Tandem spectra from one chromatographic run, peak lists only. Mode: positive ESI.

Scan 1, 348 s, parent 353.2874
75.0247	18
77.0056	17
79.0199	5
89.0410	9
95.0162	11
99.0613	22
113.0786	20
117.0717	16
118.0745	8
125.1338	7
127.0940	10
129.0748	5
131.0906	18
139.1421	5
147.0872	10
159.1196	5
165.1642	6
173.1326	5
230.1364	5
295.2848	15
296.2851	6
299.7533	5
313.2953	38
314.3008	7
331.3029	89
333.3071	5
349.3116	12
353.2823	100

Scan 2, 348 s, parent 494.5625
121.0131	1
206.0323	1
209.0747	2
214.9018	2
256.2997	5
273.9173	3
274.8057	2
275.7879	2
283.1942	1
301.1273	2
328.2136	2
334.4149	1
349.0049	2
367.7943	2
379.3525	1
392.2314	2
430.0193	2
436.2012	2
441.8070	3
445.0298	1
459.8147	2
475.3926	4
476.4125	2
487.7994	2
491.3698	2
492.3435	1
492.4554	2
494.5671	100

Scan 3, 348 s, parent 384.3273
111.0785	6
158.9733	4
235.2443	2
323.1847	2
327.1752	3
341.1012	3
364.9724	3
366.2973	6
382.3294	18
384.3284	100

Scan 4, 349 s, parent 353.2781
75.0244	3
77.0048	11
89.0427	3
95.0152	6
96.0159	3
97.1000	5
99.0613	5
103.0565	5
113.0778	20
117.0740	11
127.0952	5
131.0880	10
133.0896	2
135.0820	5
145.1043	5
147.0831	19
153.0938	2
153.1629	4
163.1155	4
295.2823	8
313.2937	40
314.2962	9
329.2816	2
331.3040	100
332.3064	27
333.3011	6
349.3147	17
351.3157	3

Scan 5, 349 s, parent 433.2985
119.0838	13
123.0790	6
164.9843	18
165.9827	5
179.0045	12
179.9998	7
180.9790	8
185.0929	5
194.9977	27
196.9783	8
197.0025	7
210.9911	13
212.9753	7
213.0084	17
214.0211	6
229.0022	11
249.0177	7
263.0970	16
267.0887	29
281.1072	6
297.0977	9
339.3474	8
351.1859	6
380.7641	8
417.3440	5
431.1708	6
431.2529	10
433.2979	100

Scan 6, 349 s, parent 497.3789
121.0098	2
190.0853	2
242.2816	3
256.1420	3
276.1301	3
284.2941	3
289.7924	3
313.1445	3
321.1884	3
342.1057	3
395.8251	2
400.7383	2
420.3981	4
441.8050	6
442.7998	5
443.7902	2
459.1816	3
459.8094	3
475.4042	3
477.8271	2
480.8204	3
494.3488	2
494.4492	2
494.5644	100
494.7739	3
495.5727	56
495.8417	6
497.3833	93

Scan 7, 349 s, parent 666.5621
121.0138	13
137.0193	11
151.0403	8
197.2028	8
203.1743	9
267.0937	8
283.2574	24
311.2947	17
339.2317	33
340.2233	24
373.3010	8
382.7810	8
391.3092	23
392.3055	8
407.3273	8
457.4029	9
507.3488	11
507.4176	40
508.4156	8
571.8141	8
583.4233	9
601.4978	10
643.5925	100
644.5961	43
645.6028	22
663.4712	11
663.5851	10
664.3243	9

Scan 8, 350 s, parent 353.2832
75.0259	10
77.0042	11
79.0195	5
93.0369	4
95.0163	3
97.1032	5
99.0625	9
101.0398	4
113.0783	12
117.0746	13
127.0965	8
131.0881	14
132.0918	3
135.0835	4
145.1069	5
147.0840	12
167.1807	7
177.1429	4
209.0844	4
215.1911	3
283.2467	3
295.2788	8
313.2923	31
313.6633	3
331.3033	91
332.3066	14
349.3195	5
353.2859	100

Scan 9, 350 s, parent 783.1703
137.0448	6
165.9250	6
255.1352	11
264.9523	6
267.0838	8
307.2318	5
310.1707	10
311.1017	8
314.0344	7
353.2847	5
358.0889	6
390.8136	9
425.3190	8
436.2610	7
494.4941	7
516.1936	6
550.2889	10
573.1069	6
601.4738	5
612.3022	5
649.2134	5
652.8788	6
665.5731	10
678.4915	8
739.9855	5
779.5401	9
780.4883	9
783.1653	100

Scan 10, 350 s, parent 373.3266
77.0040	5
115.0559	4
117.0745	3
147.0873	6
184.8889	2
250.9622	4
265.0229	4
267.0070	3
270.9901	3
283.2357	3
285.0020	11
290.9198	2
315.1904	2
331.3207	9
344.0767	2
355.0708	2
356.0660	8
369.2924	6
373.3249	100

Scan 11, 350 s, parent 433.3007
179.0038	26
180.9787	5
182.9822	5
182.9957	5
194.9964	23
195.9948	7
196.9767	21
197.0080	16
198.0088	7
210.9912	5
213.0029	10
214.9890	6
229.0027	19
230.0018	9
235.1378	6
251.0762	5
265.0815	5
267.0883	33
281.1064	13
282.1047	8
283.0998	14
349.2072	5
351.1937	8
375.1710	7
386.2938	6
388.3378	5
431.3509	4
433.3008	100

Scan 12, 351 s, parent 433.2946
164.9860	100
178.9991	75
180.0061	38
180.9953	39
194.9974	68
197.0131	27
197.9734	23
198.9912	38
213.0033	25
214.0124	47
214.9915	31
228.9997	57
230.0022	35
249.0766	29
250.0780	17
263.0915	30
264.1074	33
267.0897	36
281.1015	28
292.0535	18
297.1055	17
297.1490	17
351.1815	33
352.1703	19
380.2755	21
388.2202	20
392.9801	19
431.4327	25

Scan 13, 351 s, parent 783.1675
140.0695	21
159.8218	8
184.0742	8
230.9986	8
242.8468	11
252.8720	12
268.9289	8
287.0170	10
299.9920	11
355.0699	14
356.0784	11
361.0067	9
383.8563	9
422.2476	11
500.2473	9
501.2988	9
509.5966	10
579.1038	8
661.0231	9
665.5527	11
666.5756	12
761.1212	12
771.5963	14
772.5020	8
781.1754	31
781.5120	8
781.6336	8
783.1679	100

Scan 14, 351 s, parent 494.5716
96.9228	2
121.0141	3
153.0011	2
154.0087	3
155.0225	2
196.8621	2
211.0755	2
227.1783	2
231.2534	2
231.9988	2
241.1429	3
276.7845	2
283.3002	3
288.8726	2
319.1079	2
406.1406	2
415.0592	2
419.3718	3
426.2050	2
443.8086	2
459.8145	4
475.3997	5
478.8097	2
479.8334	2
486.1978	2
492.4596	2
492.5518	4
494.5656	100

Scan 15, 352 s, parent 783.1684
141.0664	8
142.1569	7
171.0506	7
197.2023	7
223.0630	10
232.9384	10
250.8758	11
256.8243	7
257.8834	7
285.0113	9
287.0054	8
355.0708	9
371.1045	7
498.1280	7
502.9949	8
507.2480	8
508.5908	9
555.1439	8
571.1962	9
594.1998	7
668.5728	8
723.0224	14
732.4886	8
777.5181	13
781.1915	17
781.5343	8
781.6520	16
783.1687	100

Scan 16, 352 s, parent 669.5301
83.0833	3
121.0123	8
122.0089	4
145.0819	3
171.0133	5
179.0029	3
197.0712	3
283.2683	4
311.2968	7
315.0022	3
339.2288	19
341.0417	3
359.0288	3
373.3005	3
391.3065	9
392.3047	6
423.1562	3
431.1538	3
507.4136	20
508.4197	6
509.4153	6
601.4838	4
643.5867	22
644.5917	14
665.5770	3
666.5739	39
667.5735	19
669.5260	100

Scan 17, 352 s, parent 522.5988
75.0261	3
122.9602	3
133.0855	4
164.9478	3
180.1143	4
191.0024	3
191.0526	3
200.8627	3
250.1247	3
250.9647	3
251.2869	4
267.0024	3
277.1604	3
325.1788	2
349.3155	2
390.9993	3
406.2118	3
439.3104	3
439.8064	3
442.8042	3
485.2329	3
502.4315	4
505.2835	3
507.4143	8
509.3893	4
515.9125	2
520.5893	12
522.5988	100

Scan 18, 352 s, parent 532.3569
208.9807	8
232.0634	13
242.1624	8
260.8945	10
283.0746	10
287.1103	12
293.0973	7
318.1134	9
332.2170	7
359.2767	9
363.1661	7
363.7915	7
371.3915	9
375.2038	8
398.2370	8
416.7202	7
443.1682	9
456.3015	8
471.3808	11
489.4049	10
491.9371	9
495.2148	7
495.3579	10
513.3927	7
529.4208	7
530.4358	10
530.4761	12
532.3600	100

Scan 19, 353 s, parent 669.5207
121.0119	11
137.0060	4
149.1345	4
180.9796	4
214.9871	5
283.2623	12
311.2897	10
339.1905	4
339.2358	18
340.2252	6
391.3037	6
430.0874	4
506.6096	5
507.4190	21
508.4185	22
583.4003	7
584.4052	5
585.4076	4
643.6021	6
644.5942	6
646.5822	6
653.5120	9
666.5734	17
667.3293	4
667.4176	5
667.4996	4
667.5649	8
669.5208	100

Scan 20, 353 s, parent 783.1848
80.9443	33
107.9666	29
136.0485	62
142.9005	42
167.0588	32
184.0708	35
248.0278	27
297.0440	29
312.1102	29
365.2183	27
386.8075	29
393.3001	62
394.3069	48
400.7370	40
413.2694	46
424.3138	27
484.6778	31
601.4845	40
617.3986	37
665.5677	97
666.5710	100
677.5167	38
732.1690	28
779.4907	34
779.5389	36
780.6283	29
781.1871	85
781.4650	57

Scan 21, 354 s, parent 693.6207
185.1182	4
309.2856	6
353.2154	4
377.2693	4
426.8978	5
439.3366	4
484.3689	4
495.1999	4
498.3902	8
506.3639	3
525.4156	4
550.4872	8
551.4762	5
571.3367	4
608.1709	3
614.2133	4
639.5650	3
645.5713	5
645.9000	3
649.4901	6
654.6017	5
666.9874	4
673.5358	4
675.3229	6
675.5986	9
676.6013	16
676.7497	4
693.6147	100

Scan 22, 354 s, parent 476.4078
121.0062	6
137.0081	5
137.0589	7
139.1595	8
154.0020	9
169.0469	8
181.1018	5
201.0054	5
224.0649	8
249.0853	6
256.2952	6
269.0915	9
295.9012	6
303.0888	8
317.1723	8
334.1843	5
355.7902	7
363.1772	13
414.2824	13
417.3034	6
433.2944	5
434.3073	14
441.7660	7
457.8286	5
463.1157	7
463.4206	5
474.2939	11
476.4124	100

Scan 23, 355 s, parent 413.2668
90.9731	3
116.9728	4
171.0115	3
189.0164	4
198.9497	3
219.0640	2
301.1445	23
302.0626	3
302.1396	3
302.8411	3
304.8121	3
308.1979	3
339.1057	4
343.8712	2
353.1837	4
354.1857	4
378.2732	3
386.2878	3
388.7868	5
389.2790	4
389.7898	5
394.2913	3
397.2771	3
398.3081	3
398.7885	3
404.2080	2
411.2929	2
413.2701	100

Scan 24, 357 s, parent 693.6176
147.1096	2
229.0025	2
239.2389	3
291.8395	2
303.1390	3
309.2858	2
311.2910	3
360.2917	3
381.3214	2
391.2991	3
439.2939	3
459.4199	2
481.7946	3
497.3795	3
541.2683	3
549.4882	6
551.4785	3
577.4545	3
595.4016	3
610.5377	3
675.5876	11
675.6398	3
676.6069	9
677.5914	7
690.4863	2
691.5296	3
691.9520	3
693.6128	100

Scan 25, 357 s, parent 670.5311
82.9443	7
168.9807	6
195.0038	5
279.2710	6
283.2768	9
284.8120	6
303.7811	7
339.2323	28
340.2293	8
341.2246	9
409.2982	6
415.0286	6
503.2212	6
507.4125	48
509.4157	6
583.4105	12
585.4254	5
601.4998	5
602.4904	8
614.0096	7
644.5741	9
651.5120	10
667.3417	6
667.4182	9
667.5111	11
668.4086	7
668.6211	7
670.5288	100

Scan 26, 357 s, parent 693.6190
124.1095	5
125.9091	3
172.0901	3
200.1291	4
209.0131	4
247.2086	3
255.9327	3
282.8209	3
293.3061	3
362.7563	3
411.2950	3
439.3143	9
440.3069	4
441.3132	3
452.2894	4
454.2861	3
492.7284	4
528.9343	4
549.4860	12
574.3893	3
675.5956	18
676.6199	15
677.7419	6
678.5922	3
691.2183	4
691.4666	5
692.0671	4
693.6146	100

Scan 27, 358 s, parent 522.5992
80.9471	2
154.8595	1
162.9059	2
198.8627	2
199.9998	2
208.9120	1
261.0840	2
282.3144	1
312.3628	1
351.9385	1
411.2812	1
460.3984	1
469.1436	1
482.3130	2
485.7549	1
495.8194	1
496.8338	2
502.7603	1
503.2104	1
507.1254	1
507.4114	9
508.4185	3
509.3914	2
509.4304	2
519.3661	1
520.3173	1
520.5797	10
522.5969	100

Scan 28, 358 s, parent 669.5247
196.9975	3
207.0191	3
214.9785	3
221.0820	3
270.9839	3
283.2612	3
284.2610	3
339.2313	13
339.9446	3
340.2325	7
355.0664	3
357.0705	3
425.4603	3
507.4263	11
508.4151	11
510.3206	3
560.5576	4
569.3878	3
570.7680	3
600.4995	4
616.8538	4
643.5929	4
653.4917	4
654.4979	4
666.5639	4
666.6067	3
667.5276	4
669.5230	100

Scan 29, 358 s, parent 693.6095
124.9307	3
209.1210	5
237.2303	4
256.0007	2
284.8071	4
355.1341	3
380.1982	3
383.0599	4
421.3667	3
435.2378	3
439.3250	8
440.3204	5
453.6764	4
498.3681	2
532.3765	3
589.6755	2
618.9319	3
622.0652	3
633.2707	2
648.4544	3
675.6024	20
676.6097	10
677.5722	3
690.5555	4
691.5211	3
691.7746	3
691.9796	4
693.6139	100

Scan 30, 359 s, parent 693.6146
181.0090	5
183.1084	5
184.0699	5
244.1237	5
375.2143	4
396.4665	4
439.8452	4
460.5370	4
497.3769	5
549.4253	8
550.4780	4
550.5150	5
551.5156	4
652.8470	5
675.5983	16
676.5947	9
677.5850	9
678.2919	5
678.5679	5
678.8788	4
679.6168	4
680.4411	4
690.3170	4
690.5271	12
691.4462	5
691.5102	5
691.5726	4
693.6099	100

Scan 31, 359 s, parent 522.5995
149.1331	2
196.8679	2
198.8580	3
219.1405	2
240.9008	2
259.2473	2
260.8451	2
297.3233	2
334.9745	2
352.9254	2
357.1387	3
363.1371	2
367.1791	2
381.3101	1
421.7365	3
435.0042	1
459.3471	2
464.2325	1
475.6998	1
482.2887	1
495.8216	2
496.7601	1
497.8293	2
507.4143	6
508.4107	2
519.2231	2
520.5892	5
522.5984	100

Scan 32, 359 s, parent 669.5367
155.0211	18
171.0146	20
196.8805	23
200.9537	19
213.0096	26
283.2594	23
339.2277	58
373.1632	21
389.2976	30
393.3063	29
415.2306	30
423.9203	19
433.8675	21
456.9459	20
505.1922	23
507.3440	33
507.4186	100
508.4220	82
585.4051	33
637.4514	23
643.5845	25
651.5002	41
652.3306	20
652.5117	21
654.4997	30
659.8293	25
666.5558	26
667.5052	49

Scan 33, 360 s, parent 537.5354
80.9480	6
153.1603	8
177.1219	6
196.8685	6
208.1058	6
209.1084	6
235.2043	6
256.2634	13
274.7988	6
281.2950	23
282.2798	100
283.2833	19
284.8110	7
299.0608	10
299.3041	47
301.3171	6
311.2923	6
327.3336	6
336.0024	6
407.8770	8
467.7148	8
477.2122	10
489.8116	12
509.8283	6
534.5956	53
535.3230	9
535.5995	41
537.5424	63

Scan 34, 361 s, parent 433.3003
179.0007	23
180.9849	14
194.9959	22
195.9961	10
196.9740	12
197.0143	13
198.9682	6
213.0089	7
214.0047	12
214.9831	7
229.0011	7
231.0142	9
250.0796	11
265.0395	7
267.0897	8
279.0360	7
281.1062	43
283.0804	7
284.0862	6
297.1075	10
321.7174	7
349.2020	7
389.7653	9
391.2982	6
400.2868	6
407.3024	7
413.2842	11
433.3007	100

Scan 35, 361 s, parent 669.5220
121.0163	3
136.0496	4
178.9997	7
224.0281	3
284.2795	4
330.1297	4
339.2376	7
418.9792	3
429.1033	4
433.0605	5
507.4212	20
508.4204	20
568.5079	3
584.4196	5
585.4037	3
601.4866	6
602.4189	4
607.4300	3
643.5916	9
644.5860	4
645.5661	4
645.6335	5
653.4883	8
654.4948	6
667.4330	5
667.5147	8
667.5780	4
669.5233	100

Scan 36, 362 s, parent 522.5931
82.9290	2
97.1003	2
122.1025	3
134.0931	2
164.9181	2
181.0882	1
199.0620	3
223.1210	2
253.1466	2
265.1110	2
279.6883	2
281.1783	3
282.8893	2
288.8727	2
344.7841	2
372.1084	2
390.7632	2
448.7989	2
452.3971	2
458.9083	3
490.0960	2
495.8345	2
496.8487	2
507.4209	9
511.7944	2
520.5776	10
520.7590	2
522.5975	100

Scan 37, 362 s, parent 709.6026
233.1272	7
256.0829	10
256.8261	8
261.0232	6
321.3231	14
379.3020	6
380.3635	6
390.7326	7
405.2733	7
413.0122	7
435.8381	7
463.3503	7
494.7599	8
502.9984	7
540.0018	10
627.1895	7
680.5648	6
681.0582	9
682.0421	7
689.5630	7
690.6141	7
691.5909	17
692.6022	15
706.4600	6
707.1680	100
707.4047	8
707.4854	15
709.6053	70

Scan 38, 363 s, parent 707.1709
147.0646	2
223.0658	2
224.0635	3
225.0500	2
283.0543	3
299.0599	2
343.0167	2
345.0133	2
349.0689	1
349.8241	2
355.0741	2
356.0708	2
357.0647	2
358.0692	2
371.8588	1
372.1037	4
373.0965	4
374.1017	2
379.3205	1
394.1906	2
429.0844	2
431.0911	3
445.1182	2
486.4350	1
691.5999	6
692.0621	1
692.5870	2
707.1694	100

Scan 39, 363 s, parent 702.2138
223.0683	36
225.0442	17
267.0009	16
268.0078	7
281.0490	31
282.0483	8
285.0114	12
297.0831	14
298.0746	10
299.0626	44
300.0706	7
301.0599	7
341.0167	21
355.0696	100
356.0709	34
357.0688	36
358.0691	6
359.0282	32
371.1034	73
372.1001	33
373.0996	36
429.0902	26
430.0923	22
431.0876	18
445.1263	33
446.1267	20
447.1140	10
504.0936	8

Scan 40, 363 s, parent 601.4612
130.1015	33
140.9024	35
197.0115	62
198.9688	33
229.0035	36
236.8815	32
242.9333	32
254.1116	49
274.8791	28
297.8215	29
311.2975	29
333.9570	35
345.1711	38
347.1352	36
423.3167	32
473.2978	29
486.1400	35
507.4136	54
509.4180	71
510.4154	34
513.3514	33
513.7844	29
578.4229	30
597.5599	32
598.4749	52
598.5740	29
598.6321	31
599.4691	100

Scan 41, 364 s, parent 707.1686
223.0650	1
224.0652	1
225.0615	1
268.0062	1
281.0498	1
285.0125	1
297.0849	1
299.0589	1
343.0207	1
355.0716	1
356.0678	1
357.0680	3
358.0714	1
359.0645	1
361.0257	1
371.1012	3
372.1013	2
373.1023	3
374.0977	1
429.0862	1
430.1000	1
431.0844	2
445.1213	2
446.1165	1
447.1242	2
448.1229	1
691.5977	1
707.1697	100

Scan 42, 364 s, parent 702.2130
207.0324	10
223.0636	46
225.0457	14
267.0000	13
281.0541	22
283.0470	7
285.0130	23
297.0843	28
298.0856	7
299.0622	33
300.0623	7
301.0609	7
341.0189	12
342.0178	9
355.0701	100
356.0723	25
357.0701	11
359.0286	32
360.0302	10
371.1014	97
372.1029	36
373.0985	20
429.0910	44
430.0880	18
431.0926	13
445.1219	48
446.1246	19
447.1206	11

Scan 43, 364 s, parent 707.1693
223.0646	3
224.0666	1
225.0465	1
267.9987	1
281.0506	1
297.0862	1
298.0875	1
299.0758	1
300.0607	1
301.0637	1
355.0681	2
356.0700	2
357.0659	3
358.0694	1
361.0263	1
371.1011	2
372.1038	2
373.1008	4
374.1036	2
430.0867	1
431.0881	2
445.1258	1
446.1183	1
447.1182	2
448.1180	1
691.5930	1
707.1688	100

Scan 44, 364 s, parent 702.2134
167.0570	5
223.0650	42
224.0635	14
225.0441	10
266.9993	13
281.0500	16
285.0095	16
297.0835	26
298.0841	4
299.0648	32
300.0613	8
341.0215	12
342.0199	5
355.0706	79
356.0706	26
357.0679	18
359.0287	21
360.0277	6
371.1021	100
372.1010	34
373.0995	17
374.0921	4
429.0904	51
430.0914	19
431.0918	9
445.1196	47
446.1236	15
447.1234	12

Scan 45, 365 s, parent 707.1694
167.0588	1
223.0685	1
224.0665	1
281.0484	1
285.0127	1
297.0813	1
298.0903	1
299.0705	1
355.0724	2
356.0686	2
357.0665	3
358.0652	1
359.0302	1
361.0244	1
371.1042	3
372.1026	3
373.1017	3
374.1004	1
379.3182	1
429.0914	1
430.0944	1
431.0869	1
446.1190	1
447.1164	1
449.1145	1
691.5981	1
705.4039	1
707.1686	100

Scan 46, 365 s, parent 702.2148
167.0534	16
223.0648	38
224.0645	12
225.0613	11
239.0938	10
267.0010	11
281.0547	27
282.0509	11
285.0096	20
286.0109	11
297.0847	34
299.0651	29
341.0137	13
343.0181	12
355.0699	100
356.0741	26
357.0670	23
359.0265	20
360.0276	12
371.1037	96
372.1023	32
373.0995	32
429.0884	58
430.0920	20
431.0898	17
445.1219	42
446.1141	19
447.1179	13

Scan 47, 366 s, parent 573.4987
82.9316	4
82.9457	4
158.9638	4
170.9893	4
184.8929	6
194.0459	3
226.9563	5
235.9007	4
245.0589	3
252.9667	4
253.1998	5
286.8180	4
291.2354	4
299.2628	4
357.2017	4
375.8012	4
401.2089	4
458.8560	3
465.4552	4
469.1808	4
475.3797	3
494.7574	5
515.5461	5
564.7623	4
570.3268	3
570.4559	8
571.5974	5
573.4975	100

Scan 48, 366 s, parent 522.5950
90.9756	2
96.0522	2
190.9045	3
248.1602	2
249.1111	2
255.2914	3
256.9078	3
270.3160	3
284.3338	2
300.7848	1
330.8479	2
353.2711	3
410.8107	3
411.1672	2
431.2933	2
439.8058	2
441.7393	1
448.9748	2
507.4179	19
508.4225	3
509.3886	2
520.4999	2
520.5773	16
520.9457	3
522.5977	100

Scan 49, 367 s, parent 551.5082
123.0386	25
163.1463	17
258.8209	18
268.2316	15
280.2665	29
281.3016	35
282.2787	46
283.2819	16
284.2793	21
285.9216	17
296.2564	24
297.2667	24
299.3026	23
305.0884	16
313.2904	25
316.7704	17
394.9772	18
421.1789	18
442.0996	17
490.3452	28
503.0839	25
511.2923	15
535.5209	22
536.5411	17
539.4227	17
549.5002	16
549.6329	16
551.5165	100

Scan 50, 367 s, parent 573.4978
81.0298	3
134.9683	2
157.0312	2
190.8997	2
202.1026	2
221.1087	2
224.9895	2
229.1453	3
342.7660	2
346.8379	2
369.8851	1
386.1814	2
403.0116	3
441.3276	3
441.8130	3
496.2732	2
538.4300	3
557.3625	3
557.4108	3
557.4813	2
559.3705	2
570.3516	2
570.4529	2
570.5940	3
571.2498	4
571.3604	3
571.4937	2
573.4970	100

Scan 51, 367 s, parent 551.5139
109.0993	25
111.1170	19
123.1226	23
133.0620	21
135.0772	21
173.9990	23
180.0965	20
216.1010	21
252.2265	19
281.2953	31
282.2769	69
283.2799	24
295.2914	33
296.2533	21
297.2797	19
299.3033	27
311.2939	26
312.7454	19
319.3033	19
386.1753	23
402.3085	29
469.7370	26
471.8178	19
492.3437	22
548.5988	28
549.2884	20
549.4584	27
551.5065	100

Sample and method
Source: Homo sapiens
MS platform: maXis
Run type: standard
Study: DrugMetabolism
Tags: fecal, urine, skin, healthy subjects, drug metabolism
